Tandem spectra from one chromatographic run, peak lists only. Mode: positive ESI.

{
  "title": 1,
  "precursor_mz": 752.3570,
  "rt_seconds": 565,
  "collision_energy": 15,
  "peaks": [[673.9911,100],[245.1314,77],[732.1138,66],[748.2047,60],[709.7736,58],[750.6038,58],[723.0226,57],[678.8300,56],[127.0908,53],[743.9722,51],[256.0869,50],[589.2789,50],[120.0805,49],[712.0832,47],[593.5070,46],[641.2950,46],[675.9401,46],[749.0278,46],[729.0730,45],[731.8452,40],[715.3236,40],[717.3472,40],[629.8096,39],[671.3567,39],[661.7867,38],[748.4058,38],[676.8099,38],[745.8497,37]]
}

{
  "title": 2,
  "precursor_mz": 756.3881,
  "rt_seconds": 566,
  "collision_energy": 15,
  "peaks": [[756.3816,100],[726.3461,70],[756.3950,55],[647.4896,49],[729.3605,46],[646.8455,44],[719.1416,42],[733.8289,42],[727.1304,41],[199.1072,41],[644.9879,40],[747.8452,38],[732.7422,37],[754.4227,35],[651.3506,34],[712.9456,33],[714.2049,33],[730.2440,33],[718.7917,32],[129.1027,31],[654.3145,30],[136.0746,30],[120.0817,30],[742.3365,30],[741.3243,30],[683.3295,29],[577.7568,29],[735.7640,29]]
}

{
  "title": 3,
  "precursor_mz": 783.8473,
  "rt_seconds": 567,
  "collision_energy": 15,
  "peaks": [[783.8522,100],[783.8399,75],[129.1018,67],[776.7143,34],[136.0625,33],[657.0120,24],[775.6468,22],[226.1157,22],[742.8146,20],[752.9531,20],[120.0813,19],[732.1317,17],[773.0543,16],[751.7114,16],[240.1320,15],[110.0698,15],[774.0278,15],[780.4191,14],[781.3969,14],[213.0904,13],[710.6764,13],[181.0596,13],[751.3524,12],[682.1188,12],[718.8644,12],[777.3414,12],[717.3207,12],[709.5801,12]]
}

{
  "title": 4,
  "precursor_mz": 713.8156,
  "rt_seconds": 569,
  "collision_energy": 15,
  "peaks": [[713.8139,100],[129.1026,10],[704.9972,6],[656.0027,5],[699.7516,5],[626.8008,5],[525.2424,5],[698.0280,5],[562.7679,5],[649.2943,5],[599.7614,4],[607.3815,4],[701.3751,4],[708.3337,4],[598.9822,4],[671.7100,4],[613.3162,4],[709.8400,4],[538.2429,4],[563.2614,4],[594.8053,3],[675.0850,3],[563.2870,3],[525.7417,3],[120.0813,3],[558.2870,3],[173.0940,3],[211.1076,3]]
}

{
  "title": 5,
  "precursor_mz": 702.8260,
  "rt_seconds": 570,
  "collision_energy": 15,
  "peaks": [[148.0590,100],[104.0537,94],[612.3110,78],[484.2354,66],[146.0648,61],[237.1388,60],[226.1157,59],[174.0589,58],[675.4989,54],[644.5391,50],[129.1031,48],[181.0974,47],[609.5397,44],[247.1264,43],[588.0723,42],[671.6993,42],[254.1602,40],[577.5391,40],[664.5623,40],[690.0491,39],[592.9960,38],[690.8036,34],[317.1410,34],[441.2198,34],[364.2083,34],[206.1030,34],[585.3159,33],[465.1870,32]]
}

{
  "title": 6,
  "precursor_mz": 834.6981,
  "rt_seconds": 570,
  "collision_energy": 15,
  "peaks": [[819.3864,100],[787.3770,97],[634.3480,70],[129.1029,56],[818.4040,55],[653.5755,53],[828.6358,48],[795.5635,47],[825.9736,46],[826.9313,43],[832.7178,43],[751.3368,43],[779.4210,43],[806.9561,43],[829.1133,43],[823.3293,42],[820.0763,41],[772.8549,41],[799.3853,40],[810.3594,39],[810.1005,39],[828.9954,37],[811.1835,37],[745.4153,36],[833.0648,36],[799.7087,36],[827.7276,35],[559.7804,35]]
}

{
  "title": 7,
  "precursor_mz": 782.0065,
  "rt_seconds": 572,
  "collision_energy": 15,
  "peaks": [[757.3875,100],[757.7217,91],[692.8618,75],[780.1777,46],[757.0494,46],[776.9756,44],[780.3901,42],[758.0571,40],[129.1031,39],[768.0551,38],[752.3834,36],[758.0436,30],[768.0331,29],[758.4097,28],[751.3874,28],[167.0811,26],[739.2302,25],[778.7563,24],[738.9407,23],[141.1067,22],[136.0751,21],[725.0595,21],[738.7668,21],[699.6108,21],[155.0813,20],[693.0947,20],[682.3337,19],[769.8087,19]]
}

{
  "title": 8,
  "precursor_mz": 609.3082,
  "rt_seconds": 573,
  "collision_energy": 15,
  "peaks": [[110.0709,100],[129.1022,82],[582.8267,75],[115.0880,58],[382.7007,53],[573.0282,52],[102.0543,50],[494.3010,50],[484.2162,46],[524.2826,46],[349.7012,45],[560.3493,45],[233.8753,44],[600.3062,43],[603.2611,43],[240.1334,43],[340.1941,41],[457.1915,40],[120.0819,40],[461.2566,40],[503.0360,40],[546.5149,39],[280.1681,38],[500.7132,38],[606.1212,38],[544.6147,38],[572.2800,38],[130.0648,37]]
}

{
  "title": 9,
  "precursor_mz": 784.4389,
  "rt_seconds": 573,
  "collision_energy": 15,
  "peaks": [[784.4321,100],[690.6130,55],[766.9077,53],[781.7597,52],[782.0055,52],[129.1017,48],[781.5182,46],[780.7025,45],[735.9658,40],[754.6746,40],[752.2512,38],[719.3440,37],[773.5021,37],[136.0639,37],[597.0684,36],[348.0687,36],[439.1025,35],[704.6390,35],[749.2466,34],[615.1809,34],[763.5626,32],[766.0891,32],[283.0114,32],[770.4985,32],[755.9114,31],[734.3015,31],[652.2941,30],[656.6130,30]]
}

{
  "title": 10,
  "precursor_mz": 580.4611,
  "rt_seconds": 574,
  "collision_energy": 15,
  "peaks": [[129.1022,100],[513.4434,98],[563.0737,97],[110.0713,81],[132.0802,71],[227.1198,66],[327.6623,62],[397.1996,62],[484.7501,62],[183.1506,61],[126.0542,60],[226.1151,57],[120.0786,56],[568.7876,56],[362.2276,55],[564.0316,55],[137.0795,53],[157.1353,53],[443.8966,52],[569.0119,51],[159.0891,50],[171.0732,50],[547.8401,50],[136.0753,49],[511.9154,48],[536.3092,48],[130.1081,46],[538.9927,46]]
}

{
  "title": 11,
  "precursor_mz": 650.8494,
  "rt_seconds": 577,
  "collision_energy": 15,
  "peaks": [[635.3817,100],[133.0857,77],[636.3865,21],[177.1121,20],[110.0715,19],[129.1025,19],[541.7880,14],[585.8984,12],[591.3579,10],[635.5895,9],[120.0826,9],[136.0767,9],[595.2930,8],[598.3031,7],[514.0792,7],[199.1098,7],[589.3109,7],[131.0699,6],[542.5717,6],[175.0968,6],[649.1042,6],[542.2856,6],[126.0553,6],[631.7149,5],[500.2757,5],[650.8511,5],[227.1021,5],[527.0807,5]]
}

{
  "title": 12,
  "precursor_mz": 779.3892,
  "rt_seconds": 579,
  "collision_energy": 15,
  "peaks": [[129.1031,100],[110.0713,91],[779.3918,75],[760.4106,69],[766.4417,67],[693.8438,55],[771.6979,54],[195.1145,47],[775.0607,46],[115.0887,42],[772.0422,40],[120.0807,39],[141.1030,39],[777.0078,37],[235.1173,36],[609.4155,36],[751.9973,35],[774.9908,35],[639.2965,35],[155.0820,33],[685.8568,33],[185.0901,30],[645.3142,30],[746.6985,30],[136.0775,30],[604.2583,29],[738.0463,29],[712.8012,29]]
}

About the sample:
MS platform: Waters SYNAPT G2-S
